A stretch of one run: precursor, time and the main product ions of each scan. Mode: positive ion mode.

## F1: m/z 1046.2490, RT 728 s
strong (>30%): 307.2627 1046.2462
medium (5-30%): 133.0861 165.0907 191.1385 245.2285 263.2359 308.2672 309.2734 1044.7485
weak (<5%): 351.2844

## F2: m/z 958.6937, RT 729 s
strong (>30%): 307.2633 958.6992
medium (5-30%): 133.0831 165.0916 191.1386 245.2303 263.2350 283.1801 308.2701 309.2797 701.3914 957.1684
weak (<5%): 83.0868 89.0602 239.1484 310.2751 328.2246 335.2948 569.3127 956.6661

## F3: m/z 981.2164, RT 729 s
strong (>30%): 307.2642 979.7121 981.2158
medium (5-30%): 133.0878 165.0925 177.1192 191.1396 245.2213 263.2348 283.2632 308.2672 309.2709 335.2961 613.3447 745.4296 765.0038 978.6982 979.1979
weak (<5%): 175.1470 526.8455 538.3369 978.9798

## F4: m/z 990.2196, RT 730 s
strong (>30%): 307.2660 990.2180
medium (5-30%): 133.0901 165.0906 191.1402 245.2278 263.2361 283.2640 308.2657 309.2791 988.6926
weak (<5%): 109.1021 281.2440 284.2630 986.4075 988.1830

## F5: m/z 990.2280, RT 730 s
strong (>30%): 307.2627 990.2191
medium (5-30%): 133.0871 165.0911 177.1066 245.2257 263.2349 283.2639 284.2677 308.2663 309.2776 310.2867 988.7104

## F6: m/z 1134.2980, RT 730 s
strong (>30%): 307.2639 1134.2972
medium (5-30%): 133.0853 165.0904 177.1107 191.1409 263.2367 308.2669 1131.8096
weak (<5%): 311.2975 1130.8143

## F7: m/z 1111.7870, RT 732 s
strong (>30%): 307.2631 1111.7802
medium (5-30%): 133.0865 165.0901 191.1403 263.2358 308.2682 1108.0970 1108.4207 1108.7626 1109.1144
weak (<5%): 877.4942 1109.7827

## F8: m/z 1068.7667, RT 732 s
strong (>30%): 307.2633 1068.7617
medium (5-30%): 133.0864 165.0924 245.2274 263.2365 308.2674 309.2746 963.6185 1066.7816 1067.2649
weak (<5%): 89.0605 310.2801 789.4492 1066.2762

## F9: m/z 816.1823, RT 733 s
strong (>30%): 165.0914 191.1395
medium (5-30%): 166.0947 192.1425
weak (<5%): 619.5042

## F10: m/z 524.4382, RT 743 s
strong (>30%): 165.0912 191.1391
medium (5-30%): 88.0760 148.0962 166.0948 192.1420
weak (<5%): 205.1219

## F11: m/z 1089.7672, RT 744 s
strong (>30%): 307.2644 1089.7708
medium (5-30%): 133.0868 191.1401 245.2243 263.2372 308.2672 309.2815 1052.6927
weak (<5%): 166.0965 195.1215 1087.7854

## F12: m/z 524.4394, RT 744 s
strong (>30%): 165.0911 191.1391
medium (5-30%): 166.0951 192.1427
weak (<5%): 88.0763

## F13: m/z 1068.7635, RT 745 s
strong (>30%): 307.2632 1068.7651
medium (5-30%): 133.0850 165.0921 177.1118 245.2269 263.2357 289.2530 308.2635 309.2794 1064.7212 1066.7474 1067.2535
weak (<5%): 790.4498 1065.0762 1065.3804

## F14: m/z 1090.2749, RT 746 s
strong (>30%): 307.2634 1090.2704
medium (5-30%): 133.0868 165.0907 191.1378 245.2292 263.2370 264.2377 308.2692 309.2745 1088.7731
weak (<5%): 1087.2635 1087.7667

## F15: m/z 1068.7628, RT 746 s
strong (>30%): 307.2635 1068.7666
medium (5-30%): 133.0840 165.0930 191.1408 263.2373 308.2672 309.2757 789.4435 1064.7300 1066.2811 1066.7220 1066.7704 1067.2537
weak (<5%): 89.0605 833.4668 964.6270 1065.0552

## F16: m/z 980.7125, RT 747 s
strong (>30%): 307.2639 980.7097
medium (5-30%): 133.0872 165.0909 191.1400 245.2262 263.2354 283.2625 308.2684 309.2814 745.4220 978.6885 979.1973
weak (<5%): 109.1021 166.0938 188.1061 264.2417 289.2532 569.3083 746.4242 764.9925 789.4645 840.0956 976.6869

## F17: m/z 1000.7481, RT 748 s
strong (>30%): 307.2640 309.2784
medium (5-30%): 133.0871 165.0910 191.1358 263.2379 308.2670 310.2840 351.2909 789.4482 853.6014
weak (<5%): 207.1814 246.2297 281.2470 289.2520 702.4916

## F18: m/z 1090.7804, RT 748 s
strong (>30%): 307.2631 1090.7767
medium (5-30%): 133.0875 165.0932 191.1380 195.1259 245.2240 263.2373 308.2654 309.2786 1051.6866 1088.2842 1088.7587 1088.8126 1089.2668
weak (<5%): 165.1635 457.3575 1087.7401 1087.7982

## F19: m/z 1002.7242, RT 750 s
strong (>30%): 307.2640 1002.7281
medium (5-30%): 263.2338 308.2687 309.2792 310.2850 1000.7231 1001.2161
weak (<5%): 133.0860 135.1173 147.1131 165.0924 245.2202 283.1761 289.2528 713.9857 789.4453

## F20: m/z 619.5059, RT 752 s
strong (>30%): 191.1397 477.9892 540.0059
medium (5-30%): 393.9764 558.0208

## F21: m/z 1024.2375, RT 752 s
strong (>30%): 307.2630 1024.2362
medium (5-30%): 133.0880 165.0887 239.1500 245.2265 263.2380 308.2692 309.2807 701.4016 745.4234 1020.7071 1022.7271
weak (<5%): 191.1385 264.2409 1020.3696 1021.0460

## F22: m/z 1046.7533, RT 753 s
strong (>30%): 307.2635 1046.7537
medium (5-30%): 191.1424 245.2265 263.2362 308.2686 309.2767 1043.7659 1044.7386 1045.2303
weak (<5%): 133.0860 135.1194 1044.6674

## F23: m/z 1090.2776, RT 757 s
strong (>30%): 307.2630 1090.2721
medium (5-30%): 133.0877 165.0924 195.1239 263.2377 308.2656 309.2770 1051.6788 1088.3055 1088.7589
weak (<5%): 166.0927 191.1423 245.2248 1087.2812

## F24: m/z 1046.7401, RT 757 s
strong (>30%): 307.2645 1046.7474
medium (5-30%): 133.0852 191.1391 263.2388 308.2658 309.2789 1044.7286 1045.2311
weak (<5%): 165.0930 245.2257 351.2849

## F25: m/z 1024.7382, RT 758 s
strong (>30%): 307.2631 1024.7357
medium (5-30%): 165.0896 177.1111 191.1395 195.1226 245.2270 263.2385 308.2671 309.2714 745.4279 809.0369 1020.6903 1021.0442 1022.7192 1023.2191
weak (<5%): 95.0876 97.1004 133.0859 310.2807 701.3937 809.5253 831.5359 1022.2597

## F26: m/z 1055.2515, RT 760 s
strong (>30%): 307.2629 1055.2482
medium (5-30%): 133.0867 165.0935 191.1408 245.2272 263.2379 308.2683 309.2728 614.4023 921.5247 922.5385 1052.7184 1053.7419

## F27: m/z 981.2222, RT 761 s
strong (>30%): 307.2648 979.7018 981.2141
medium (5-30%): 133.0844 165.0904 191.1405 263.2369 308.2659 309.2768 745.4283 831.5980 978.7017 979.1969
weak (<5%): 245.2257 281.2471 291.2738 526.8431 728.1602

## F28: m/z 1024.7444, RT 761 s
strong (>30%): 307.2633 1024.7322
medium (5-30%): 165.0907 191.1401 239.1472 245.2272 263.2377 308.2667 309.2768 1022.2357 1022.7236 1023.2237
weak (<5%): 137.1333 246.2291 702.4033 809.0272 875.5845

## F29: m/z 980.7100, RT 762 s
strong (>30%): 307.2626 980.7119
medium (5-30%): 165.0917 191.1366 263.2370 308.2676 309.2765 351.2942 677.9684 745.4222 831.5889 832.0872 976.6855 978.6901 979.2020
weak (<5%): 746.4101 789.4402

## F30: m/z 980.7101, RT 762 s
strong (>30%): 307.2633 980.7102
medium (5-30%): 95.0850 133.0867 165.0935 166.0879 191.1364 263.2372 308.2639 309.2745 745.4232 746.4174 789.4547 831.5873 832.0898 978.7031 979.2039
weak (<5%): 245.2247

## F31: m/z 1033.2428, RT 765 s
strong (>30%): 307.2632 1033.2390
medium (5-30%): 165.0927 191.1393 245.2263 308.2651 309.2776 592.3689 877.5087
weak (<5%): 133.0875 177.1103 263.2375 1030.7109 1031.7394

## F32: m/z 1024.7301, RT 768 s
strong (>30%): 307.2632 1024.7395
medium (5-30%): 149.1339 165.0921 245.2275 263.2379 308.2666 309.2805 310.2845 701.4081 875.5678 1022.7108 1023.2195
weak (<5%): 239.1461 657.3739 1007.6326 1020.7146 1022.1791

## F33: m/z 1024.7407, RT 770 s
strong (>30%): 307.2638 1024.7347
medium (5-30%): 133.0872 165.0889 191.1340 245.2271 263.2376 283.2640 308.2695 309.2801 310.2802 327.2001 809.0317 877.4984 1007.6452 1021.0411 1022.7316 1023.2143
weak (<5%): 166.0855 195.1212 701.3850 875.5861 1009.6442 1021.6976

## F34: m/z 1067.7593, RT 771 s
strong (>30%): 307.2633 1067.7605
medium (5-30%): 165.0898 245.2239 308.2675 309.2838 789.4473 1007.6508 1064.0659 1064.4037 1064.7412 1065.0605 1065.7828
weak (<5%): 177.1118 191.1391 263.2362 281.2527 311.2922 648.9766 928.1405 1008.6569 1063.7340

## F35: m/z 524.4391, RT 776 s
strong (>30%): 165.0913 191.1392
medium (5-30%): 88.0772 166.0945 192.1431 522.5993

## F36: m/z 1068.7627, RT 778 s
strong (>30%): 307.2633 1068.7601
medium (5-30%): 133.0870 165.0927 191.1433 195.1218 263.2364 308.2684 309.2782 789.4434 1007.6523 1064.7471 1065.0786 1066.2869 1066.7511 1067.2421
weak (<5%): 245.2275 833.4733 1064.4071

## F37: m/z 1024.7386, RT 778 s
strong (>30%): 307.2630 1024.7369
medium (5-30%): 133.0878 165.0902 191.1400 245.2261 263.2369 308.2666 309.2763 1020.7043 1022.7177 1023.2115
weak (<5%): 109.1026 310.2821 701.3947

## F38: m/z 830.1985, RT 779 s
strong (>30%): 165.0909 191.1394
medium (5-30%): 166.0949 192.1425 619.5027

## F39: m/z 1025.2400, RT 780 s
strong (>30%): 307.2639 1023.7328 1025.2406
medium (5-30%): 133.0857 165.0883 191.1398 263.2379 307.2214 308.2688 309.2756 1007.6488 1022.7166 1023.2202
weak (<5%): 177.1095 195.1215 1023.6099

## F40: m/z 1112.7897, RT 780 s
strong (>30%): 307.2638 1112.7892
medium (5-30%): 133.0861 191.1382 245.2267 263.2389 308.2670 309.2766 921.5244 1108.7628 1109.1047 1109.8049 1110.7734 1111.2761
weak (<5%): 165.0935 239.1472 1109.2878

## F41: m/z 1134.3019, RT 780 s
strong (>30%): 165.0915 191.1395 307.2625 1134.2972
medium (5-30%): 89.0611 166.0952 192.1407 263.2365 308.2668 429.3720 524.4340 619.5038 620.5072 1130.2988 1131.8313 1132.7969
weak (<5%): 133.0894 245.2296 351.2894

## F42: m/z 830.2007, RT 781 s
strong (>30%): 165.0912 191.1392
medium (5-30%): 166.0947 192.1431 619.5030
weak (<5%): 429.3759

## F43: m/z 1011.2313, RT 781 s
strong (>30%): 307.2630 1011.2263
medium (5-30%): 133.0857 165.0939 245.2246 263.2322 308.2655 833.4828 834.4644 1009.6996
weak (<5%): 191.1438 309.2745 311.2784

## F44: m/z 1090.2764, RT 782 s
strong (>30%): 307.2637 1090.2729
medium (5-30%): 89.0625 133.0832 165.0906 165.1656 263.2360 308.2638 877.4932 1087.7526 1088.7550
weak (<5%): 283.1762 309.2619 327.2061 1088.2899 1088.3888

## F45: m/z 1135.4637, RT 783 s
strong (>30%): 165.0912 191.1390
medium (5-30%): 166.0946 192.1416 307.2622 429.3714 619.5051 620.5093 1133.7974

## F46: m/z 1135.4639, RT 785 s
strong (>30%): 165.0914 191.1390
medium (5-30%): 166.0943 192.1431 307.2636 429.3738 619.5058 620.5085 1133.7977

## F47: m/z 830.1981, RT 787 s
strong (>30%): 165.0913 191.1393
medium (5-30%): 166.0946 184.0738 192.1433 619.5046
weak (<5%): 307.2641

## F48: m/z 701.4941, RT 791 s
strong (>30%): 633.5051 634.5120
medium (5-30%): 165.0897 274.2122 307.2637 383.3128 405.2942 411.3541 433.3272 467.3941 489.3917 635.5183
weak (<5%): 133.0844

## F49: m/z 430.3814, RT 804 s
strong (>30%): 165.0905
medium (5-30%): 164.0830 166.0953 205.1207 430.3831

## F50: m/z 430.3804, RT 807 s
strong (>30%): 165.0912
medium (5-30%): 137.0962 164.0840 166.0962 205.1172 430.3776

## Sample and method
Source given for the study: food metagenome
Instrument: maXis
Study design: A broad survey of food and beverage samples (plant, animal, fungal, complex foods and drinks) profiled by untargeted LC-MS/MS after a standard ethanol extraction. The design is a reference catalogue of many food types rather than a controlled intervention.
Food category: food_source_plant
Setting: liquid
Method: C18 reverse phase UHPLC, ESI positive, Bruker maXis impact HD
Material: Juice_with_coconut
Extract: ethanol-water (9:1)
Study: GFOP - Food - Beverage - Data set 1
Tags: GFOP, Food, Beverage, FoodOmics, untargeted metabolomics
